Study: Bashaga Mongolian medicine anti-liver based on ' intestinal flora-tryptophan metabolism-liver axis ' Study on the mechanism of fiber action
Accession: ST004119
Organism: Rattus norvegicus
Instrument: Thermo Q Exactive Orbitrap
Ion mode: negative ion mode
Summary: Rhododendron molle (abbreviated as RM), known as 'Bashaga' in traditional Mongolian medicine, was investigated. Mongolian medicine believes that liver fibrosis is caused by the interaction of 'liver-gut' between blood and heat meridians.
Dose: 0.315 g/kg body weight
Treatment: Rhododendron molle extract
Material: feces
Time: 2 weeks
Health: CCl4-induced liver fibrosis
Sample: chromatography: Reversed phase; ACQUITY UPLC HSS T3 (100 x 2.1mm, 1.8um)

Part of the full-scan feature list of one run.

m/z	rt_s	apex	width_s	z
425.1025	195	1.8e5	11	-
461.1849	195	1.7e5	28	-
269.0237	195	1.6e5	8	-
392.1212	195	1.6e5	8	-
335.0806	195	1.5e5	36	-
321.0436	195	1.3e5	6	-
513.1067	195	1.3e5	13	-
301.0751	195	1.3e5	24	-
243.1710	195	1.3e5	19	-
222.0765	195	1.1e5	26	-
317.0699	195	1.1e5	23	-
455.2868	195	1.0e5	9	-
403.0699	195	9.6e4	11	-
387.0750	195	8.4e4	11	-
319.1760	195	8.2e4	26	-
169.0860	195	8.1e4	30	-
333.1552	195	7.7e4	21	-
272.1140	195	7.5e4	21	-
385.1074	195	6.6e4	17	-
319.1299	195	6.5e4	19	-
505.1750	195	5.4e4	13	-
324.1204	195	4.8e4	15	-
188.0344	197	4.2e5	13	-
189.1124	197	2.7e5	15	-
279.0907	197	2.3e5	26	-
257.0675	197	1.9e5	17	-
181.0498	197	1.8e5	15	-
483.0959	197	1.6e5	17	-
413.1007	197	1.4e5	17	-
256.0697	197	1.1e5	23	-
287.1133	197	1.0e5	26	-
305.9708	199	6.1e5	9	-
144.0443	199	5.8e5	11	-
261.1342	199	5.2e5	30	1
235.0642	199	4.7e5	28	-
176.0343	199	4.4e5	11	-
227.0567	199	3.1e5	11	-
363.1591	199	3.0e5	9	-
527.0864	199	2.1e5	9	-
594.2404	199	2.1e5	13	-
